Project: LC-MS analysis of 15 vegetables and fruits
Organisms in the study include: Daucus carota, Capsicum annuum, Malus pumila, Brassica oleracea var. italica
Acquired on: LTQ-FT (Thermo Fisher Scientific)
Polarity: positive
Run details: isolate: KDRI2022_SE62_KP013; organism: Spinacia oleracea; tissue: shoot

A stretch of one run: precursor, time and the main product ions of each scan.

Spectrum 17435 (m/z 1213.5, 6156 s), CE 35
1068.7 100
679.7 63
1032.2 48
1213.9 48
1124.8 46
1195.9 43
1185.1 41
1154.9 31
1181.3 31
712.3 31
661.1 30
754.6 30
455.2 27
1038.7 24
802.2 24
651.3 21
807.1 21
683.4 17

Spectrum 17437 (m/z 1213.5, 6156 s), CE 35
1139.9 100
545.5 87
1053.8 86
1083.7 79
546.4 76
1074.0 76
1181.1 67
1164.1 67
539.2 67
1153.7 63
849.6 58
965.5 58
483.1 58
573.3 51
678.4 48
730.3 47
589.8 42
995.2 39

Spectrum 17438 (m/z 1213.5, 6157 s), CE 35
1183.0 100
920.5 51
664.4 40
1180.4 38
515.4 37
1165.3 29
748.6 24
1197.6 22
1163.1 18
1085.4 18
882.9 18
985.2 18
829.1 17
1157.1 17
590.6 14
877.7 13
881.4 13
529.1 13

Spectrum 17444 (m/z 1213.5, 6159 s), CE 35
702.4 100
1195.5 95
1181.3 86
1050.7 59
589.7 57
453.0 46
536.3 41
522.5 34
1168.1 34
1185.6 32
633.3 32
725.5 25
579.4 24
1097.9 24
1055.0 23
1182.2 23
1042.0 23
935.6 21

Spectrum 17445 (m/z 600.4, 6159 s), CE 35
582.5 100
564.4 57
581.9 48
286.5 25
528.3 24
558.5 23
542.5 23
540.4 23
189.1 22
346.2 21
508.8 21
473.3 21
567.1 20
283.2 19
489.5 19
392.4 19
311.3 17
529.7 17

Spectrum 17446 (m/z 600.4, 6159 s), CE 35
583.6 100
543.3 64
501.4 38
568.5 32
453.1 30
526.3 27
545.3 27
381.2 22
456.4 22
461.4 21
582.9 20
429.6 18
219.1 18
573.5 18
221.2 17
584.5 17
564.9 16
428.6 16

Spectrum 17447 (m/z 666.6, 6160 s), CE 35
649.1 100
649.7 49
607.2 43
635.1 31
618.4 17
636.3 16
639.4 16
600.5 15
608.3 15
389.1 11
345.0 10
370.9 8
407.1 7
617.3 7
624.2 6
621.2 6
383.4 6
593.3 6

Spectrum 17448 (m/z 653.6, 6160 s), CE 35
383.3 100
635.5 53
621.3 44
389.2 32
333.2 23
634.7 22
201.0 21
401.3 21
355.3 19
215.1 18
593.3 17
190.9 15
603.3 14
369.2 14
228.8 10
187.0 9
205.1 7
341.3 7

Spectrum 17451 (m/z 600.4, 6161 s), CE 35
582.4 100
221.2 27
383.2 20
313.1 19
520.5 17
270.2 17
197.1 17
564.4 17
567.3 16
352.3 15
209.1 14
319.2 13
225.4 13
273.3 12
508.4 12
279.3 12
502.2 11
299.0 11

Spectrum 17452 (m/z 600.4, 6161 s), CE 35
583.3 100
501.5 30
509.4 30
545.4 23
196.0 23
402.4 19
455.1 19
441.2 18
197.2 18
584.5 17
265.0 17
572.0 15
587.4 15
578.8 15
543.5 14
377.5 14
393.5 13
266.3 13

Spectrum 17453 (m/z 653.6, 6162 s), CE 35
383.2 100
635.5 42
621.3 40
401.2 40
634.7 30
200.9 28
215.0 25
355.3 24
389.3 16
406.8 14
333.3 13
327.3 13
369.3 13
593.4 11
205.1 11
219.1 11
341.2 10
373.3 10

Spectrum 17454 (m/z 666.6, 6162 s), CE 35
649.6 100
648.9 74
607.2 49
608.2 32
635.2 29
618.5 17
636.5 16
578.9 14
345.1 14
624.3 13
650.4 12
389.3 10
417.2 10
623.4 9
492.8 9
639.2 9
355.2 9
600.5 9

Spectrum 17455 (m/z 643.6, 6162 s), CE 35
335.4 100
336.3 38
625.4 26
567.3 21
611.4 21
585.6 18
371.0 17
569.4 12
308.5 11
599.2 10
554.0 8
307.8 8
626.1 8
356.0 7
643.5 7
415.3 7
447.3 6
327.2 6

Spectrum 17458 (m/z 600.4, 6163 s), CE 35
582.4 100
221.0 37
255.2 26
567.5 22
208.9 20
564.5 20
287.2 19
285.2 17
581.5 17
365.2 16
549.3 15
520.4 14
203.1 14
585.4 14
383.2 14
299.3 13
277.3 13
223.1 13

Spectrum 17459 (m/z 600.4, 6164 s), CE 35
583.6 100
428.8 35
427.1 35
565.5 26
583.0 25
249.3 25
569.4 24
238.3 21
509.3 20
207.0 20
222.2 20
235.5 20
337.1 20
572.1 20
527.5 19
524.5 18
457.3 18
564.6 16

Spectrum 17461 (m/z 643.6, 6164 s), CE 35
335.4 100
336.4 58
625.4 28
567.4 20
599.4 11
372.0 11
597.4 11
444.9 9
611.4 9
355.1 8
583.6 8
333.6 8
585.5 8
308.2 7
576.3 7
345.5 6
369.4 6
615.2 6

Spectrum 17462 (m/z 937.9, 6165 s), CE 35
417.2 100
431.0 78
685.5 19
435.2 15
920.6 5
458.3 4
449.1 4
387.2 4
770.7 4
493.2 4
851.3 3
375.2 3
903.4 3
607.2 3

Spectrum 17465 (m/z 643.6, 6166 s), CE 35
335.4 100
336.3 65
625.5 23
355.4 14
611.3 13
572.8 13
626.4 12
624.9 12
327.3 12
356.2 11
526.9 10
583.6 10
576.3 9
372.0 8
297.2 8
643.4 8
585.6 8
599.4 7

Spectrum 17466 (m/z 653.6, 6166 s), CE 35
383.2 100
401.2 30
384.4 28
201.1 22
355.3 20
369.3 18
214.9 17
389.4 15
219.0 14
406.8 12
233.0 11
205.0 11
333.2 10
327.2 9
636.6 9
371.4 8
341.3 8
402.2 8

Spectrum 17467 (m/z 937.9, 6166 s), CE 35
417.2 100
431.1 55
685.5 29
416.6 26
435.3 14
449.1 13
433.2 6
447.2 6
457.9 6
937.6 5
777.6 5
905.5 5
277.2 5
262.8 5
541.5 4
669.1 4
807.7 3
846.6 3

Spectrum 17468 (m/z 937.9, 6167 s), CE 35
417.1 100
430.9 61
418.1 47
685.5 23
429.1 19
435.0 19
341.0 18
416.0 14
669.3 10
432.1 10
686.7 9
433.1 9
448.5 8
458.2 8
415.0 7
281.1 6
920.4 5
450.0 5

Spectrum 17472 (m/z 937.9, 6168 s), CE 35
417.2 100
431.1 45
685.5 25
449.2 17
435.0 16
416.6 11
669.4 10
459.5 6
507.2 6
433.0 5
303.2 5
905.4 5
937.8 5
849.6 4
831.6 4
319.0 4
802.4 4
863.2 4

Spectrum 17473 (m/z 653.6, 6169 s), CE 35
383.2 100
384.3 41
401.1 32
201.0 26
355.2 25
215.1 23
636.5 22
369.2 21
219.0 15
389.2 13
595.1 12
333.2 12
229.3 10
402.2 10
356.2 10
187.0 9
371.2 9
341.0 8

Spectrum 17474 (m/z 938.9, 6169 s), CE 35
417.1 100
431.0 40
429.1 32
418.1 30
355.0 22
686.5 16
685.5 15
341.1 13
371.0 12
448.9 7
458.2 7
432.9 6
435.1 6
472.2 5
415.1 5
432.2 5
450.1 5
267.0 5

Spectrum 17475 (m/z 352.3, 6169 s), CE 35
335.3 100
334.6 12
317.3 6

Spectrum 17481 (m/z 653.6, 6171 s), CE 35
383.3 100
384.4 42
355.2 35
201.0 21
636.6 20
401.2 16
389.2 16
215.0 13
635.8 12
402.3 11
341.2 10
219.0 10
187.0 10
605.2 10
333.2 10
205.0 10
319.2 10
369.3 9

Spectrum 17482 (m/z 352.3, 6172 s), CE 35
335.3 100
334.6 13
317.3 7

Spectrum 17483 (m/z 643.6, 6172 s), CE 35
569.3 100
595.3 28
335.4 27
626.5 25
568.6 18
613.0 17
337.4 16
627.2 13
336.4 12
327.1 11
609.0 9
433.3 8
463.1 8
370.9 7
561.1 6
608.3 6
417.8 6
417.0 6

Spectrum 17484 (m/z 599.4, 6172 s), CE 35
581.4 100
507.4 24
391.3 23
221.1 23
419.4 19
563.4 16
377.1 10
431.2 9
543.4 9
223.1 9
247.2 9
233.2 9
395.3 8
387.4 8
299.1 8
525.3 7
365.5 7
373.5 7

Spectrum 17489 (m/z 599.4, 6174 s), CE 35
581.3 100
221.0 40
563.4 28
507.3 25
391.4 23
550.3 12
419.2 10
543.4 10
431.4 9
425.4 9
363.3 8
299.2 8
209.2 8
261.1 7
541.2 7
183.1 7
525.4 7
545.5 7

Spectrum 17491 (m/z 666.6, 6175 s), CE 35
619.4 100
637.4 89
601.4 86
355.0 75
649.9 45
608.1 33
650.6 30
651.3 24
596.4 22
636.8 21
605.4 18
267.1 17
387.2 17
323.4 16
573.6 14
415.1 11
535.2 10
517.3 10

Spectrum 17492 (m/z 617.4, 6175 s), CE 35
599.2 100
309.3 30
599.9 24
335.4 22
541.4 17
525.2 13
409.4 13
220.9 13
573.5 12
300.2 11
247.2 11
353.2 11
552.4 9
223.4 9
207.2 9
492.4 9
307.2 9
419.2 8

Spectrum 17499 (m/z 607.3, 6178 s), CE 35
547.3 100
579.3 84
519.3 15
548.3 14
580.3 13
589.2 7
487.2 4
575.3 4
561.3 3

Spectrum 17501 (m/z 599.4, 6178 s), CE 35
581.3 100
507.3 29
221.1 28
431.3 14
391.2 13
563.4 12
365.1 12
299.2 11
371.3 10
543.4 10
539.4 9
419.2 9
413.3 8
303.1 8
207.1 8
377.4 8
287.2 8
549.6 7

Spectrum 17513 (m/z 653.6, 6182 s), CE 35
383.2 100
635.5 51
603.4 34
401.1 30
355.4 26
201.0 22
215.0 20
621.3 20
369.4 17
333.3 16
389.4 15
313.1 14
607.3 14
219.0 13
327.3 13
190.9 11
233.0 11
604.4 11

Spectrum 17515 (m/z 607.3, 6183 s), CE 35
547.3 100
579.3 89
548.3 14
519.2 14
580.3 13
589.3 6
575.3 4
487.3 4

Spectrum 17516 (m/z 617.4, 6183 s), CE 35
599.5 100
335.4 22
559.5 21
309.3 18
585.4 11
557.3 9
581.4 9
221.1 9
308.2 8
555.2 8
543.5 7
505.3 7
287.2 7
563.4 6
491.6 6
340.8 6
525.4 6
589.4 6

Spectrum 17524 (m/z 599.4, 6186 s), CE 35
582.4 100
221.1 41
222.2 25
508.4 23
581.6 22
420.3 22
392.3 21
542.4 16
414.4 15
209.1 15
419.3 14
329.2 13
564.5 13
233.2 13
432.4 12
299.2 12
207.1 11
352.3 11

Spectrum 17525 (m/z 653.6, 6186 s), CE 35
383.3 100
635.6 42
603.2 31
201.0 20
604.1 19
401.2 19
407.0 19
333.1 18
215.0 16
229.1 15
634.8 14
186.9 14
341.2 13
369.3 12
586.5 12
389.2 12
621.2 11
233.0 11

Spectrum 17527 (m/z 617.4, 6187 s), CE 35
599.6 100
431.4 21
598.9 17
525.4 17
335.5 16
585.4 16
309.3 16
221.1 14
557.3 12
299.0 12
223.2 10
313.3 10
485.2 9
543.2 9
225.2 8
581.4 7
559.2 7
283.5 7

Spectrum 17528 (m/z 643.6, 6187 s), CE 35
335.4 100
625.5 51
336.5 28
626.3 17
585.6 12
567.3 10
355.0 9
551.2 9
371.3 8
611.1 7
597.6 7
430.1 7
308.2 7
527.2 6
381.2 6
583.2 6
643.6 6
576.8 6

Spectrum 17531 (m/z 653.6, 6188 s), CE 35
383.3 100
635.5 48
201.1 28
401.2 21
634.9 20
603.3 18
621.2 18
219.0 18
371.4 18
355.3 17
333.0 15
389.2 14
215.1 13
341.2 11
229.1 9
204.9 8
319.3 8
407.0 8

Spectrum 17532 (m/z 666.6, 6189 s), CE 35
649.4 100
607.5 42
608.3 24
636.3 22
618.4 21
567.3 20
344.9 19
623.3 16
593.4 15
600.3 14
635.3 13
617.2 12
311.3 12
387.3 12
631.6 10
579.3 10
621.7 9
355.3 9

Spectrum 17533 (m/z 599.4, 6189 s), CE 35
583.4 100
221.1 37
366.5 15
222.2 14
197.2 14
508.5 12
544.9 12
433.3 11
393.4 11
281.1 10
565.5 10
263.1 10
415.2 9
515.4 9
543.4 9
300.4 9
443.3 9
344.7 9

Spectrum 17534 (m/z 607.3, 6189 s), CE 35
547.3 100
579.3 79
580.4 18
548.3 16
519.2 15
589.4 6
575.3 3
561.3 3

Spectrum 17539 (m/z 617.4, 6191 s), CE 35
600.5 100
599.8 29
526.2 28
582.4 19
560.4 15
336.3 14
564.3 13
311.2 13
327.2 11
366.3 11
309.4 11
210.2 10
315.3 9
299.2 9
224.3 8
379.2 7
310.5 7
544.1 7

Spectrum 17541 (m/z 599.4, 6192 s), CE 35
583.4 100
571.5 30
221.1 26
565.5 21
222.1 17
420.4 16
541.1 16
545.5 15
543.5 15
376.2 14
509.5 14
375.4 14
393.3 14
415.4 13
421.2 12
289.1 12
210.2 12
247.1 12

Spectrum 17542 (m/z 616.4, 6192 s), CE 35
598.3 100
524.4 45
523.4 31
221.0 27
597.3 16
299.2 16
558.5 14
287.3 13
445.4 13
580.4 12
557.5 9
335.3 8
430.3 8
309.3 8
209.0 8
506.2 7
362.9 7
207.0 7

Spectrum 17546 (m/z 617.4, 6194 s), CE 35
600.4 100
560.5 37
327.1 12
582.3 11
432.2 11
544.3 11
310.3 10
527.3 10
220.9 8
526.4 8
431.1 7
531.5 7
587.9 6
285.1 6
300.1 6
222.2 6
538.6 6
335.5 5

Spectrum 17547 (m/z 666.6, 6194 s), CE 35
607.3 100
617.3 99
648.7 65
599.3 56
635.4 55
634.3 37
606.3 31
319.2 29
610.2 26
603.4 24
571.5 23
311.3 22
620.3 22
592.3 21
589.2 20
507.2 19
623.1 18
395.3 18

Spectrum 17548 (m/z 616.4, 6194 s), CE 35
598.3 100
524.4 49
580.4 21
597.5 20
221.0 20
558.4 15
445.2 13
390.4 13
523.3 12
287.2 11
247.2 11
510.3 10
388.6 9
299.2 9
335.5 8
364.3 7
430.4 7
207.2 6

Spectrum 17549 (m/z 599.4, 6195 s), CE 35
583.4 100
571.4 68
432.4 27
420.4 22
543.5 21
222.1 20
421.3 17
300.9 14
541.0 14
207.2 14
211.1 13
559.5 12
259.5 12
393.2 12
545.6 11
305.1 11
445.2 11
378.4 10

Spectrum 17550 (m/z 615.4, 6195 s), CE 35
597.4 100
523.4 98
221.1 20
557.4 16
579.4 13
509.4 11
407.2 9
541.4 9
429.3 8
389.3 8
207.1 7
387.3 6
505.3 6
363.3 5
307.3 5
209.1 5
411.2 5
435.3 5

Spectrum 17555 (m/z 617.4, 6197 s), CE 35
600.6 100
600.0 45
560.5 40
432.3 17
544.3 12
526.6 9
300.0 9
581.6 9
327.3 9
336.5 8
310.5 8
582.5 7
326.4 7
344.3 6
564.4 6
301.1 6
183.2 6
238.2 5

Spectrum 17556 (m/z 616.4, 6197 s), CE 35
598.3 100
524.4 50
558.2 39
523.3 23
221.1 15
580.4 13
309.4 12
597.3 11
601.4 11
510.4 10
307.4 10
335.4 10
445.4 10
287.0 9
308.3 8
388.2 7
431.2 7
430.1 6

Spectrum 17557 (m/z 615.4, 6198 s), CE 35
597.4 100
523.3 82
221.1 15
579.5 15
557.4 11
407.3 8
505.4 8
541.4 8
509.4 7
429.4 6
207.1 6
389.4 6
307.4 6
387.3 6
287.2 5
411.2 5
261.3 5
233.1 4

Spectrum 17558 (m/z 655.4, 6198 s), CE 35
597.4 100
563.4 52
549.4 39
596.8 9
637.5 9
587.5 7
384.3 7
491.2 6
605.1 6
636.6 5
457.3 5
383.4 5
605.8 3

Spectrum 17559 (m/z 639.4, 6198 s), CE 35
581.4 100
547.4 20
533.4 12
489.3 7
621.3 5
475.4 5
441.3 4
589.2 4

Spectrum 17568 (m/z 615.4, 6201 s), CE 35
523.4 100
597.3 79
221.1 17
557.5 11
579.2 10
509.4 9
505.4 9
407.2 8
389.2 8
287.2 7
541.4 6
247.1 5
429.3 5
249.1 5
307.3 5
387.2 4
411.3 4
299.2 4

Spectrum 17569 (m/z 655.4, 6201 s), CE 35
597.3 100
563.3 44
549.3 22
384.3 6
637.2 5
505.4 5
383.2 4
605.6 4
636.3 3
491.2 3

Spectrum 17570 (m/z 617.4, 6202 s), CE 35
601.3 100
561.4 54
573.7 26
432.5 26
531.4 24
539.6 18
602.6 16
585.5 14
371.2 13
309.0 12
252.8 12
339.2 12
507.3 11
592.5 11
527.2 11
503.4 10
333.1 10
461.3 10

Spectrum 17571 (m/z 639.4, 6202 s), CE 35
581.4 100
547.4 18
533.3 12
475.4 6
489.3 6
441.3 4
621.4 3

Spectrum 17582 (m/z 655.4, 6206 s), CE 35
597.3 100
563.3 37
549.3 33
637.4 6
384.3 5
636.3 5
605.4 5
505.2 5
623.3 4
491.2 4
351.1 3

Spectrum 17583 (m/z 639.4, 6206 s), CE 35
581.4 100
547.4 21
533.3 10
489.3 7
621.3 6
475.4 5
441.3 4
589.2 3

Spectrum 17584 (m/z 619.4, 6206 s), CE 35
601.5 100
561.5 59
436.4 13
442.3 12
582.9 11
413.3 10
242.9 10
389.5 9
391.5 9
531.3 9
367.0 8
603.5 8
591.4 8
401.2 7
336.5 7
604.5 7
313.4 7
487.4 6

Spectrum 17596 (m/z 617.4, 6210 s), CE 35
599.4 100
559.4 21
391.2 16
431.2 13
525.3 12
221.0 11
581.4 11
299.2 8
543.3 6
413.4 6
335.3 5
375.4 5
313.2 5
223.0 5
287.2 5
311.3 4
325.2 4
197.0 4

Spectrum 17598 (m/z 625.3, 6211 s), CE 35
539.3 100
608.3 90
538.3 79
582.3 57
607.3 53
566.3 51
581.3 31
565.3 30
522.3 21
521.3 16
537.5 11
567.2 10
504.4 4
373.2 4
594.3 4
548.2 3
580.6 3

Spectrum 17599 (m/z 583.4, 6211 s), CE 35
565.4 100
547.4 15
491.5 15
221.1 14
375.3 11
403.3 8
564.4 7
357.3 7
509.5 5
533.3 4
233.2 4
207.1 4
385.3 4
283.3 4
203.2 4
277.3 4
503.5 3
297.1 3

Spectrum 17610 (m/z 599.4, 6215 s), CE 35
583.4 100
509.4 44
508.3 24
221.1 12
393.2 11
222.1 11
565.4 11
366.0 10
545.5 9
521.4 9
225.0 6
223.1 6
352.2 6
353.2 5
299.3 5
207.1 5
392.3 5
210.1 5

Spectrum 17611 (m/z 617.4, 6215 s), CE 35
599.4 100
559.5 42
309.4 40
335.4 28
286.0 27
581.4 18
598.8 17
221.1 10
355.2 10
419.4 9
287.3 9
271.2 9
336.5 9
300.1 8
543.4 7
391.4 7
201.1 7
323.3 7

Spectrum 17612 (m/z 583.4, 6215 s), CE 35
565.3 100
491.5 24
221.0 19
375.3 15
547.5 13
403.3 7
357.2 7
509.3 5
283.2 5
275.2 5
209.1 5
263.2 5
503.2 4
425.4 4
247.2 4
349.3 4
287.1 4
207.1 4

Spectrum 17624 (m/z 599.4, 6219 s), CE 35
583.4 100
509.4 62
508.4 19
353.3 11
565.4 11
221.2 11
222.2 9
223.1 8
521.4 7
352.2 6
392.3 6
393.4 6
527.4 5
378.2 5
379.2 5
507.5 5
237.2 5
442.5 5

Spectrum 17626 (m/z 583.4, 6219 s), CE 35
565.4 100
491.4 40
221.1 24
375.3 19
547.4 17
509.5 10
357.3 9
564.7 9
403.4 9
283.3 8
209.2 8
207.1 8
301.1 8
425.4 8
503.5 7
247.2 7
385.4 7
349.2 7

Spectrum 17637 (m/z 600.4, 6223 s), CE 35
507.3 100
508.4 99
582.4 95
581.4 85
221.0 38
520.2 25
352.3 17
377.2 16
564.4 16
563.5 15
441.3 13
209.1 13
391.3 12
237.1 12
299.1 12
203.1 9
365.3 9
222.0 9
